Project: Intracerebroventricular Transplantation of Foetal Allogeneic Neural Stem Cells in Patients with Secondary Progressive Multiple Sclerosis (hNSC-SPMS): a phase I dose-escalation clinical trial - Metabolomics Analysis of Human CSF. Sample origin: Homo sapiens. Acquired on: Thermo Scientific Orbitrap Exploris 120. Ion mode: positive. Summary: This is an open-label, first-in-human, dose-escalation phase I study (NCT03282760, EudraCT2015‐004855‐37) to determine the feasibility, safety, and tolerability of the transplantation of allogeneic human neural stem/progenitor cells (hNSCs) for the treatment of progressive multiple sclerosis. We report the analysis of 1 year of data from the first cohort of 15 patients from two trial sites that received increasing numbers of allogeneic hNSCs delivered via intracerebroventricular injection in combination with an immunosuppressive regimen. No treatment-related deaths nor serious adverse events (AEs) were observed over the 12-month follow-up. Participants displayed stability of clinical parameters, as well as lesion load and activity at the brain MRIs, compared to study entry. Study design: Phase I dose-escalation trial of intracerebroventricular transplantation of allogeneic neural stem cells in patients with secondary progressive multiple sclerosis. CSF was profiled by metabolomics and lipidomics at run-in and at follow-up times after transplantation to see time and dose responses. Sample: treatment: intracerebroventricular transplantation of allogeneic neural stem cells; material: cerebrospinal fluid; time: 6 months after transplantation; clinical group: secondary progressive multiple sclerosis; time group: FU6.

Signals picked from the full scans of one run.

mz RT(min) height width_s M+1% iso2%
427.2455 2.78 1.8e5 1 28 -
614.4842 2.78 1.8e5 1 32 -
881.2608 2.78 1.2e5 3 - -
110.5219 2.78 6.1e4 2 - -
110.0202 2.78 4.3e5 2 - -
702.2140 2.78 4.0e5 6 - -
704.2114 2.78 1.9e5 6 - -
818.1932 2.78 1.8e5 4 70 41
878.2838 2.78 1.6e5 2 81 38
105.9537 2.78 1.4e5 3 - -
447.1846 2.78 1.2e5 1 - -
716.2296 2.78 8.9e4 2 - -
799.1623 2.78 8.2e4 2 51 52
153.1134 2.78 5.0e4 2 - -
794.2077 2.78 4.4e4 2 52 51
84.0809 2.78 3.9e4 4 - -
570.4578 2.79 2.2e5 1 25 -
722.1856 2.79 8.3e4 2 68 -
717.2300 2.79 7.3e4 2 - -
876.2674 2.79 5.1e4 2 - -
664.4694 2.79 5.0e4 3 - -
467.1746 2.79 4.7e4 1 - -
540.1243 2.79 3.9e5 1 39 23
629.0985 2.79 3.3e5 1 42 29
565.0822 2.79 3.1e5 1 47 27
583.0930 2.79 1.7e5 1 - -
561.1114 2.79 1.2e5 1 32 -
651.0802 2.79 7.5e4 1 35 -
113.0711 2.79 6.1e5 3 - -
124.0870 2.79 5.7e5 1 - -
83.0605 2.79 5.0e5 1 - -
469.3137 2.79 3.7e5 1 - -
523.0976 2.79 3.3e5 1 31 30
613.0670 2.79 1.5e5 2 37 34
925.1710 2.79 7.9e4 3 - -
926.1729 2.79 7.7e4 2 68 41
329.1595 2.79 7.5e4 13 - -
782.5675 2.79 3.8e4 4 - -
374.3031 2.80 4.1e5 2 25 -
218.9197 2.80 1.9e5 2 - -
73.0465 2.80 1.6e5 1 - -
697.0758 2.80 1.4e5 1 55 35
620.4430 2.80 1.1e5 3 - -
352.3210 2.80 1.1e5 2 20 -
810.5992 2.80 7.2e4 2 - -
141.9586 2.80 6.7e4 2 - -
493.2024 2.80 5.1e4 2 - -
132.0033 2.80 4.6e4 2 - -
947.1555 2.80 4.2e4 2 91 80
429.0888 2.80 7.2e5 1 30 18
401.0755 2.80 6.8e5 1 16 15
391.0912 2.80 6.3e5 1 19 17
216.9227 2.80 6.0e5 2 - -
415.0369 2.80 5.7e5 1 30 22
114.0735 2.80 5.6e5 2 7 -
447.1164 2.80 5.1e5 2 23 -
135.0029 2.80 5.0e5 2 - -
473.1151 2.80 4.5e5 1 29 26
467.1234 2.80 3.7e5 1 21 -
447.0998 2.80 3.2e5 2 23 18
270.9778 2.80 3.0e5 2 - -
359.0284 2.80 1.4e5 1 - -
80.9479 2.80 1.2e5 2 - -
535.1707 2.80 1.2e5 1 - -
382.0446 2.80 1.1e5 2 - -
242.9255 2.80 9.7e4 2 - -
326.9665 2.80 7.2e4 1 - -
406.9525 2.80 7.0e4 2 - -
373.0806 2.80 7.0e4 2 - -
284.9102 2.80 6.1e4 2 - -
474.9401 2.80 5.9e4 8 - -
504.1583 2.80 5.7e4 1 - -
414.1069 2.80 5.7e4 1 - -
120.9873 2.80 5.7e4 2 - -
503.1621 2.80 5.5e4 1 - -
147.0642 2.80 5.0e4 1 - -
173.9412 2.80 5.0e4 1 - -
107.9670 2.80 4.9e4 2 - -
256.9621 2.80 4.3e4 4 - -
162.9069 2.80 4.3e4 3 - -
877.1889 2.81 4.5e5 2 66 -
553.1004 2.81 2.0e5 5 - -
171.9430 2.81 1.4e5 1 - -
132.9873 2.81 6.4e4 2 - -
555.0974 2.81 5.1e4 2 - -
136.0482 2.81 5.0e4 3 - -
300.0553 2.81 4.9e4 2 - -
267.9782 2.81 3.9e4 2 - -
575.4133 2.81 6.2e5 3 28 7
312.3261 2.81 8.2e4 3 25 -
105.0425 2.81 8.1e4 14 - -
383.2042 2.81 6.5e4 11 - -
763.0840 2.82 1.7e5 1 64 39
711.1278 2.82 1.5e5 1 62 43
717.0792 2.82 5.2e4 1 - -
482.4054 2.82 3.0e5 3 - -
261.1309 2.82 8.0e4 21 - -
663.3366 2.82 5.0e4 2 - -
526.4315 2.83 2.2e5 1 29 -
505.0872 2.83 1.1e5 1 40 29
225.0429 2.83 7.0e4 1 - -
619.3098 2.83 6.3e4 1 - -
451.3395 2.83 5.3e4 1 - -
709.1484 2.83 5.0e4 1 - -
828.8104 2.83 3.8e4 4 - -
713.1074 2.83 1.3e5 1 38 33
239.2369 2.83 1.3e5 2 - -
906.8266 2.83 1.1e5 2 - -
174.0292 2.83 3.9e4 3 - -
140.0683 2.84 3.2e5 4 - -
360.3239 2.84 2.8e5 2 21 -
353.2663 2.84 1.2e5 2 18 -
234.1318 2.84 9.4e4 2 - -
483.4086 2.84 8.2e4 2 - -
697.6588 2.84 4.0e4 2 - -
304.8943 2.84 3.9e4 1 - -
83.0605 2.84 5.8e5 1 - -
425.2875 2.84 5.2e5 1 22 -
124.0871 2.84 5.2e5 1 - -
113.0711 2.84 4.8e5 1 - -
87.0918 2.84 3.2e5 1 - -
675.6765 2.84 1.8e5 2 40 -
321.3152 2.84 1.5e5 3 20 -
624.8477 2.84 6.9e4 2 - -
354.8946 2.84 6.2e4 4 - -
84.0809 2.84 4.4e4 1 - -
816.2153 2.84 7.4e5 6 - -
785.1466 2.84 3.4e5 2 - -
786.1475 2.84 2.9e5 2 74 36
635.1299 2.84 1.6e5 4 62 47
819.2127 2.84 1.3e5 3 - -
350.3268 2.84 1.1e5 1 - -
769.1180 2.84 9.6e4 1 63 -
906.0804 2.84 8.9e4 2 - -
768.1176 2.84 8.5e4 1 - -
840.1813 2.84 7.7e4 2 74 -
780.1915 2.84 5.5e4 2 - -
908.0784 2.84 4.3e4 1 - -
878.2841 2.85 3.6e5 1 - -
879.2844 2.85 3.5e5 1 67 36
438.3790 2.85 3.1e5 3 - -
716.2298 2.85 2.7e5 2 64 45
394.3527 2.85 2.7e5 2 40 -
311.2555 2.85 1.1e5 1 - -
874.1796 2.85 9.6e4 3 - -
105.9536 2.85 8.8e4 1 - -
145.9792 2.85 7.3e4 1 - -
695.0968 2.85 5.5e4 3 - -
721.1854 2.85 4.2e5 2 62 43
103.9556 2.85 1.6e5 2 - -
651.1255 2.85 1.5e5 1 - -
88.1122 2.85 9.1e4 2 - -
141.1022 2.85 7.2e4 1 - -
881.1863 2.85 7.0e4 1 - -
877.1887 2.86 6.5e5 4 71 59
817.2134 2.86 5.6e5 6 59 -
130.1591 2.86 1.4e5 1 - -
241.0743 2.87 1.8e5 2 - -
207.0320 2.87 1.4e5 2 - -
315.0930 2.87 5.7e5 2 - -
543.1021 2.87 4.2e5 2 - -
139.9077 2.87 2.8e5 1 - -
542.1425 2.87 2.0e5 2 - -
617.0912 2.88 6.0e5 1 - -
298.0820 2.88 5.7e5 2 - -
568.1915 2.88 3.9e5 3 - -
308.0258 2.88 3.4e5 2 - -
168.0549 2.88 2.8e5 2 - -
147.0645 2.88 2.3e5 2 - -
147.0663 2.88 1.9e5 2 - -
880.1886 2.88 1.9e5 3 - -
702.8642 2.88 5.1e5 10 - -
73.0465 2.88 4.5e5 2 - -
300.0610 2.88 2.5e5 1 - -
282.0511 2.88 2.5e5 2 - -
415.0365 2.88 1.6e5 2 - -
505.1046 2.88 6.1e5 2 - -
322.0778 2.88 5.7e5 2 - -
429.0887 2.88 4.4e5 2 - -
102.1279 2.88 3.9e5 2 - -
299.0793 2.88 3.5e5 2 - -
150.0444 2.88 3.5e5 2 - -
608.8772 2.88 3.1e5 26 - -
80.0370 2.88 2.1e5 4 - -
389.1121 2.88 2.0e5 4 - -
174.0400 2.88 2.0e5 2 - -
838.8388 2.88 2.0e5 23 - -
341.0543 2.88 1.7e5 2 - -
523.0971 2.89 2.5e5 1 - -
118.0864 2.89 2.1e5 1 - -
80.0495 2.89 5.3e5 2 - -
540.1250 2.89 4.3e5 1 - -
711.1276 2.89 3.2e5 1 61 61
862.2015 2.89 1.3e5 1 - -
709.1490 2.90 6.9e5 1 47 32
451.3396 2.90 4.8e5 2 17 -
708.1702 2.90 2.1e5 1 - -
103.9556 2.90 1.1e5 1 - -
716.2294 2.90 9.6e4 1 - -
845.1134 2.90 7.3e5 3 68 53
